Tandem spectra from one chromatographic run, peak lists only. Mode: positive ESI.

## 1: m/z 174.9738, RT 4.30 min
BIG PEAKS [>50%]: 174.9770
MID-SIZE PEAKS [15-50%]: 156.9716, 134.0371
SMALL PEAKS [<15%]: 140.0448, 137.9781

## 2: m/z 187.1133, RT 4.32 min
BIG PEAKS [>50%]: 134.9442
MID-SIZE PEAKS [15-50%]: 153.9525

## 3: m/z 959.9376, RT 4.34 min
BIG PEAKS [>50%]: 957.9993, 922.0194, 883.4710, 855.2644, 843.0710, 799.7852, 774.5307, 751.8986, 686.7432, 669.9498, 649.8333, 620.6526, 605.2335, 568.2186, 543.8167, 528.1733, 415.1742, 403.1298, 358.1378, 354.8041, 339.8223, 333.1207, 263.1125, 216.0390, 209.0849, 205.0455, 165.0890, 120.0118

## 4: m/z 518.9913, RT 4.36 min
BIG PEAKS [>50%]: 507.4980
MID-SIZE PEAKS [15-50%]: 517.3121, 517.2768, 517.2267, 508.5015, 507.9970, 498.4881, 494.2693, 477.8940, 472.8401, 461.4733, 448.8738, 433.4791, 366.9644, 342.9256, 298.9256, 238.9608, 215.1318, 209.1358
SMALL PEAKS [<15%]: 444.8387, 389.4006, 369.8362, 336.2278, 322.0484, 251.1324, 241.1756, 229.9289, 176.1245

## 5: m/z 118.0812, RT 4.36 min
BIG PEAKS [>50%]: 82.0099

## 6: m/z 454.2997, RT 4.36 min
BIG PEAKS [>50%]: 452.7461, 452.2713, 434.1744, 347.8696, 102.0875
MID-SIZE PEAKS [15-50%]: 437.0979, 433.2552, 418.3371, 409.1550, 405.2839, 405.1026, 401.8413, 395.1157, 392.0554, 390.1753, 341.8490, 333.2067, 328.8760, 318.0739, 317.1696, 300.9059, 280.9284, 273.1956, 211.1338, 189.1264, 189.1101, 143.1024, 123.0414

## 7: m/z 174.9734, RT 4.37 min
BIG PEAKS [>50%]: 156.9664

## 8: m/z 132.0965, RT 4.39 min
BIG PEAKS [>50%]: 86.0940
MID-SIZE PEAKS [15-50%]: 113.9705, 90.9505

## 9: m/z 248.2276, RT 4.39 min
BIG PEAKS [>50%]: 231.9828, 230.9879, 230.9287, 218.0990, 212.9191, 138.0528, 91.0541
MID-SIZE PEAKS [15-50%]: 240.1435

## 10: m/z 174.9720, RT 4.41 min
BIG PEAKS [>50%]: 159.0622, 157.0970, 156.9597, 138.9458, 130.0347
MID-SIZE PEAKS [15-50%]: 138.9159

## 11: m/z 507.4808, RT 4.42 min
BIG PEAKS [>50%]: 505.3116, 505.2799, 431.9498, 350.1601, 89.0619
MID-SIZE PEAKS [15-50%]: 505.4278, 505.2376, 498.5056, 443.8089, 428.1840, 409.8425, 403.2004, 386.4209, 363.9373, 342.9156, 321.9236, 309.1775, 283.1185, 277.1738, 254.9756, 251.1246, 235.1211, 234.0753, 232.9252, 229.9222, 211.9853, 205.1017, 175.0753

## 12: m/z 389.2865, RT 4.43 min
BIG PEAKS [>50%]: 270.2433
MID-SIZE PEAKS [15-50%]: 387.2464, 377.8902, 372.8817, 368.8746, 363.2044, 328.9202, 327.0950, 307.0994, 271.2495, 221.1324, 204.0883, 195.0405, 146.0829, 103.0831
SMALL PEAKS [<15%]: 387.1383, 370.8796, 352.8731, 351.8512, 342.0340, 321.8904, 316.8347, 296.8405, 292.8956, 236.1223, 199.1230, 151.0728, 100.0831

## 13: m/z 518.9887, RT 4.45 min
BIG PEAKS [>50%]: 507.4956, 498.4958
MID-SIZE PEAKS [15-50%]: 517.3062, 499.0160, 433.9476, 403.1898, 291.1572, 105.0746
SMALL PEAKS [<15%]: 517.2635, 510.5036, 483.2827, 480.4753, 468.3351, 448.2970, 442.4843, 401.2376, 380.0400, 357.2175, 344.1057, 321.9313, 305.0870, 300.2360, 279.1144, 210.1115, 203.1470, 137.0964, 117.0873, 95.0084

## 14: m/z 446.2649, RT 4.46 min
BIG PEAKS [>50%]: 426.9117, 399.3491, 394.8726, 385.2124, 371.1614, 329.8924, 313.1129, 312.1956, 297.1330, 244.0858, 217.0795, 191.1243, 187.1035, 129.0504
MID-SIZE PEAKS [15-50%]: 430.3409, 428.8800, 421.9857, 364.1880, 349.1536, 335.1794, 329.1262, 316.9652, 286.1775, 281.1755, 269.0496, 221.0742, 123.1169, 101.0573

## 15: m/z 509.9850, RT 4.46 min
BIG PEAKS [>50%]: 507.5286, 507.2547, 383.1033, 147.1007
MID-SIZE PEAKS [15-50%]: 508.2847, 508.2470, 507.3384, 489.3485, 475.1884, 457.2798, 395.8333, 369.3251, 365.7870, 349.1928, 338.1243, 336.3722, 322.1408, 319.9244, 299.1420, 252.1611, 251.1462, 235.1512, 209.0808, 196.0813, 170.1236, 107.0785, 103.0761, 97.9913

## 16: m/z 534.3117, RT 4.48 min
BIG PEAKS [>50%]: 532.2581, 489.2962, 438.8459, 419.2365, 258.1407, 133.0842, 103.0737
MID-SIZE PEAKS [15-50%]: 531.8613, 507.8103, 459.2965, 451.5003, 434.9153, 418.2493, 391.2453, 379.2197, 366.9503, 306.8353, 277.1428, 267.1597, 241.1840, 239.0711, 233.0791, 205.1497, 191.1786, 155.0977, 147.1001, 134.0895, 123.1247

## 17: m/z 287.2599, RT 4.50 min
BIG PEAKS [>50%]: 226.2161
SMALL PEAKS [<15%]: 271.2513, 270.2426, 228.2236, 227.2204, 220.9400

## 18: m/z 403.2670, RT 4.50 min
BIG PEAKS [>50%]: 270.2484, 226.2152
MID-SIZE PEAKS [15-50%]: 227.2215
SMALL PEAKS [<15%]: 403.2704, 395.9388, 375.1366, 374.9073, 369.8804, 351.8658, 345.1355, 344.0748, 332.1360, 327.1257, 315.1842, 304.3746, 296.1402, 290.1267, 286.0640, 284.2203, 271.2364, 254.0765, 243.0359, 233.1131, 226.9149, 194.1521, 178.0780, 164.1507, 100.0459

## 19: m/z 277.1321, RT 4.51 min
BIG PEAKS [>50%]: 267.9492, 260.9361, 259.0903, 258.9344, 258.2480, 258.1046, 242.9733, 232.9238, 221.1142, 204.9826, 201.0457, 198.9267, 165.0863, 163.0322, 162.9195, 99.9857
MID-SIZE PEAKS [15-50%]: 258.9818, 234.9548

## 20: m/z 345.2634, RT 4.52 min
BIG PEAKS [>50%]: 226.2161
MID-SIZE PEAKS [15-50%]: 227.2179

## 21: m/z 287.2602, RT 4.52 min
BIG PEAKS [>50%]: 226.2156
SMALL PEAKS [<15%]: 274.1232, 271.2418, 270.2378, 270.1532, 270.0484, 267.1296, 264.0740, 250.9097, 244.0149, 227.2212, 226.1033, 206.9815, 201.1618, 113.0568

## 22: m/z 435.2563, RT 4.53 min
BIG PEAKS [>50%]: 433.2523, 417.2650, 267.1584, 230.9650, 217.1036
MID-SIZE PEAKS [15-50%]: 433.2922, 391.2362, 383.4392, 359.2350, 338.2107, 337.0629, 332.8628, 327.1320, 317.2005, 315.2369, 309.1313, 308.9110, 285.1902, 268.9044, 267.0955, 261.9183, 261.1497, 220.1272, 204.1126, 192.9460, 179.0622, 167.1050, 147.0979

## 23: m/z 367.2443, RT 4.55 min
BIG PEAKS [>50%]: 349.2114, 340.4219, 328.0598, 309.2565, 269.0086, 268.3149, 267.1741, 226.2125, 221.1496, 203.1440, 180.1501, 173.1551, 148.0846, 127.0755, 109.0612
MID-SIZE PEAKS [15-50%]: 323.2642, 319.1293, 313.2154, 289.0923, 274.1508, 244.1396, 167.0669, 142.0437
SMALL PEAKS [<15%]: 313.2751, 129.9761

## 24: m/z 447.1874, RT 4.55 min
BIG PEAKS [>50%]: 133.0642
MID-SIZE PEAKS [15-50%]: 445.2367, 431.7277, 430.1976, 402.1893, 395.7899, 389.1843, 384.1559, 357.3023, 355.9346, 319.1832, 309.8665, 298.1368, 297.1290, 297.1024, 291.1590, 280.1258, 275.8710, 269.1223, 249.1501, 247.2104, 247.0800, 243.1792, 219.1057, 203.9159, 173.0940, 134.0642, 129.0508

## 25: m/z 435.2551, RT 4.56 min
BIG PEAKS [>50%]: 433.3369, 433.2774, 362.8501, 338.1081, 294.1397, 195.2044, 181.0819, 139.0764, 103.0743
MID-SIZE PEAKS [15-50%]: 428.1983, 417.2566, 401.2355, 391.2278, 388.8558, 387.2456, 380.1543, 377.2051, 361.8593, 361.2293, 319.1912, 307.8314, 262.1558, 251.0827, 245.0310, 209.0813, 178.0923, 177.1096, 133.0860

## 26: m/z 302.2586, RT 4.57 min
BIG PEAKS [>50%]: 266.2482
MID-SIZE PEAKS [15-50%]: 284.2603, 267.2513, 226.2180
SMALL PEAKS [<15%]: 289.0493, 285.2695, 284.3013, 268.2538, 266.8850, 265.2360, 255.2423, 249.2444, 247.2202, 245.0396, 240.2397, 236.2409, 236.2030, 236.0199, 230.1395, 225.2128, 221.0999, 211.0770, 200.0033, 113.0579

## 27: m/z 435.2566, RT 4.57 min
BIG PEAKS [>50%]: 433.7466, 433.2422, 426.8456, 389.2556, 376.8333, 336.8799, 327.8791, 285.8539, 275.8838, 267.0171, 245.1378, 243.0440, 236.0988, 227.1230, 208.2129, 199.0926, 196.9127, 177.0544, 175.1047, 98.9851
MID-SIZE PEAKS [15-50%]: 432.8476, 429.2753, 409.1961, 388.1700, 378.2444, 356.1972, 309.1706, 232.9757

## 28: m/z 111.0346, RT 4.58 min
BIG PEAKS [>50%]: 99.0027, 97.0295, 88.0226, 87.9963

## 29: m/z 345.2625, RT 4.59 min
BIG PEAKS [>50%]: 226.2168
SMALL PEAKS [<15%]: 343.2772, 343.1763, 337.0732, 329.8753, 328.9831, 299.2673, 259.0840, 227.2218, 221.0697, 211.1225, 120.0635

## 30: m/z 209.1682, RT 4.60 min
BIG PEAKS [>50%]: 190.1089, 152.0773, 146.1154, 144.1049, 128.0604, 113.0068, 112.0852
MID-SIZE PEAKS [15-50%]: 205.1746, 174.1117, 157.1026, 144.1368

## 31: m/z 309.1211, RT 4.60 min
BIG PEAKS [>50%]: 307.1857, 307.1534, 290.8966, 239.9378, 196.1010
MID-SIZE PEAKS [15-50%]: 292.1193, 248.9340, 195.0941
SMALL PEAKS [<15%]: 293.1882, 159.1790

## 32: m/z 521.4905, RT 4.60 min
BIG PEAKS [>50%]: 519.3295, 507.4886, 426.8356
MID-SIZE PEAKS [15-50%]: 516.5042, 504.9399, 503.3297, 498.4942, 488.2861, 477.2822, 461.2838, 455.5251, 451.9933, 423.0566, 413.2730, 390.7911, 359.2155, 332.1783, 327.2007, 309.1153, 301.2039, 250.9118, 238.9703, 175.1078, 168.0823, 147.0981, 123.0858, 102.0896, 89.0584

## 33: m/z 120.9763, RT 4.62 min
BIG PEAKS [>50%]: 120.9796, 102.9688, 84.9589
MID-SIZE PEAKS [15-50%]: 88.0231

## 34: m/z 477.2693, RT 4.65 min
BIG PEAKS [>50%]: 475.2656, 474.7748, 465.8683, 431.0539, 426.8464, 361.1888, 265.8850, 254.1759, 237.1123, 199.0964, 196.1158, 179.1216, 162.1188, 145.0320, 117.0925, 103.0703
MID-SIZE PEAKS [15-50%]: 474.2832, 466.5278, 461.2744, 433.2316, 402.0652, 384.1826, 351.2200, 350.1763, 231.1301, 224.9028, 202.1208, 191.1302

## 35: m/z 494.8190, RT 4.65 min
BIG PEAKS [>50%]: 103.0744
MID-SIZE PEAKS [15-50%]: 493.2679, 469.9082, 465.8144, 443.2789, 437.8860, 430.3618, 429.7357, 415.6584, 385.1292, 327.2198, 291.1432, 289.1546, 287.0592, 248.9412, 229.0349, 201.0406, 191.1370, 189.0775, 177.1157, 143.1052, 134.0904, 133.0810, 123.0463, 117.0892, 111.1150, 104.0795, 101.0588

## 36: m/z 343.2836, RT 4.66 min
BIG PEAKS [>50%]: 240.2314
MID-SIZE PEAKS [15-50%]: 241.2359
SMALL PEAKS [<15%]: 226.2142

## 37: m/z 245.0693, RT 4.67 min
BIG PEAKS [>50%]: 223.0865, 211.1099, 191.9196, 167.0337, 151.9794
MID-SIZE PEAKS [15-50%]: 239.1063, 166.0007

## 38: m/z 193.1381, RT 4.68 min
BIG PEAKS [>50%]: 83.0721
MID-SIZE PEAKS [15-50%]: 176.9791, 174.9686, 138.1263, 84.0805
SMALL PEAKS [<15%]: 174.0442, 160.0245, 101.0797, 82.0643

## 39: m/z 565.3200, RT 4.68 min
BIG PEAKS [>50%]: 563.3502, 563.3212, 562.8577, 235.1464, 147.1020, 133.0845, 117.0910, 89.0583
MID-SIZE PEAKS [15-50%]: 562.3201, 558.8718, 553.4503, 537.3166, 473.8463, 452.2965, 407.0664, 349.1972, 335.1755, 295.1244, 290.1000, 281.1180, 271.1680, 271.1371, 268.1539, 174.0728, 161.1188, 103.0736, 87.0823, 81.0694

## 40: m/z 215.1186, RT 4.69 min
BIG PEAKS [>50%]: 105.0540
SMALL PEAKS [<15%]: 174.9884, 174.9714

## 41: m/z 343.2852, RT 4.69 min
BIG PEAKS [>50%]: 240.2333
MID-SIZE PEAKS [15-50%]: 241.2350, 226.2146
SMALL PEAKS [<15%]: 341.2697, 341.2411, 334.1375, 327.2235, 316.1692, 310.2072, 308.9392, 304.1520, 282.8429, 272.0460, 264.1113, 263.0886, 260.9138, 227.2191, 198.0837, 163.1504, 145.0475

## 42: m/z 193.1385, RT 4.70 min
BIG PEAKS [>50%]: 193.1376, 176.9787, 83.0715, 82.0644
MID-SIZE PEAKS [15-50%]: 188.9559, 176.9602, 176.0000, 175.9673, 173.9747, 169.9472, 156.9641, 84.0800

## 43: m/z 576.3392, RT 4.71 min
BIG PEAKS [>50%]: 117.0895
MID-SIZE PEAKS [15-50%]: 574.3007, 438.2911, 423.0342, 419.9209, 416.1663, 401.2633, 390.9044, 371.8815, 284.8563, 267.1816, 254.1681, 243.1742, 231.1337, 219.1195, 173.1013, 129.0931, 103.0758, 83.0470
SMALL PEAKS [<15%]: 573.3292, 531.3754, 462.3015, 454.0818, 437.2411, 409.0092, 335.1422, 265.1036, 131.1031

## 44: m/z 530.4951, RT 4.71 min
BIG PEAKS [>50%]: 528.8212, 528.3107, 516.4964, 507.4989, 498.4939, 480.4680, 464.8058, 443.2063, 439.6961, 433.9303, 411.9359, 373.8366, 334.1725, 332.8728, 246.1459, 227.0558, 222.0621, 206.1268, 167.0755, 147.0973, 103.0745
MID-SIZE PEAKS [15-50%]: 494.3870, 476.1626, 408.7730, 391.2295, 330.1429, 271.9322, 236.1718

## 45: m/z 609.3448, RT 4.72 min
BIG PEAKS [>50%]: 607.3847, 607.3515, 606.3337, 587.0269, 550.3289, 486.7712, 448.5074, 237.1145, 177.1104, 161.1299, 147.1071, 103.0737
MID-SIZE PEAKS [15-50%]: 606.4254, 566.9670, 548.7627, 517.7703, 494.2831, 490.3154, 436.3423, 394.2024, 391.3220, 347.1139, 343.0890, 299.1862, 299.1288, 287.0786, 233.1361, 89.0586

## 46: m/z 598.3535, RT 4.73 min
BIG PEAKS [>50%]: 595.3453, 237.1633, 195.1109, 161.1158, 117.0880, 103.0770
MID-SIZE PEAKS [15-50%]: 584.7898, 581.9678, 580.8422, 523.2924, 517.7035, 388.8837, 369.2421, 364.2055, 338.8907, 329.1118, 328.2043, 303.1972, 290.1288, 253.1238, 245.1396, 239.1491, 233.0576, 227.1252, 206.1457, 176.0814, 147.1041, 143.1022

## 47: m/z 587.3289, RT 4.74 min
BIG PEAKS [>50%]: 584.8990, 584.3557, 570.9201, 559.2679, 539.2281, 528.6232, 527.3335, 524.0536, 470.2137, 451.9927, 442.2795, 400.2511, 359.0761, 348.8570, 345.2137, 341.2144, 341.0969, 288.1569, 265.1692, 257.0379, 255.1630, 243.1334, 234.1160, 210.1128, 199.1265, 176.1319, 161.1126, 139.0536

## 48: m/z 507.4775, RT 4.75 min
BIG PEAKS [>50%]: 505.3530, 505.3050, 498.4964, 429.2495, 414.7721, 235.0639, 206.1387, 191.1456, 177.1114, 134.9946, 131.0668
MID-SIZE PEAKS [15-50%]: 484.7943, 473.3309, 471.8280, 421.2404, 420.2437, 418.8695, 414.9882, 382.3582, 381.2259, 307.0942, 297.2018, 290.1549, 247.9292, 231.7981, 229.9159, 103.0722, 89.0610

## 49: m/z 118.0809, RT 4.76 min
BIG PEAKS [>50%]: 118.0845
MID-SIZE PEAKS [15-50%]: 118.0366

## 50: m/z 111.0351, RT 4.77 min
BIG PEAKS [>50%]: 99.0253, 97.0242, 88.0206
MID-SIZE PEAKS [15-50%]: 100.0316, 91.0242, 77.9973

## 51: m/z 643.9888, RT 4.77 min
BIG PEAKS [>50%]: 509.7938, 487.4687, 479.3757, 215.0921, 201.1633, 103.0754
MID-SIZE PEAKS [15-50%]: 630.0089, 605.0214, 592.2809, 564.2309, 529.7036, 521.7370, 493.5506, 428.8506, 428.7567, 422.2588, 406.9166, 389.1772, 371.3802, 335.0912, 324.8276, 303.1181, 268.1508, 254.1350, 181.0473, 147.1469, 125.0954, 95.0449

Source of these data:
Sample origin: Homo sapiens
Instrument: maXis
Study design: Skin swabs from healthy women were analysed by LC-MS/MS to study chemical changes on facial skin relevant to a beauty product. Samples come from several skin sites (A and B series, sites 01-03) across panelists and plates, with blanks and a reference personal care product.
Material: facial skin swab
Extract: ethanol-water 1:1
Clinical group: healthy
Method: C18 reverse phase, ESI positive, maXis
Project: Shiseido skin samples
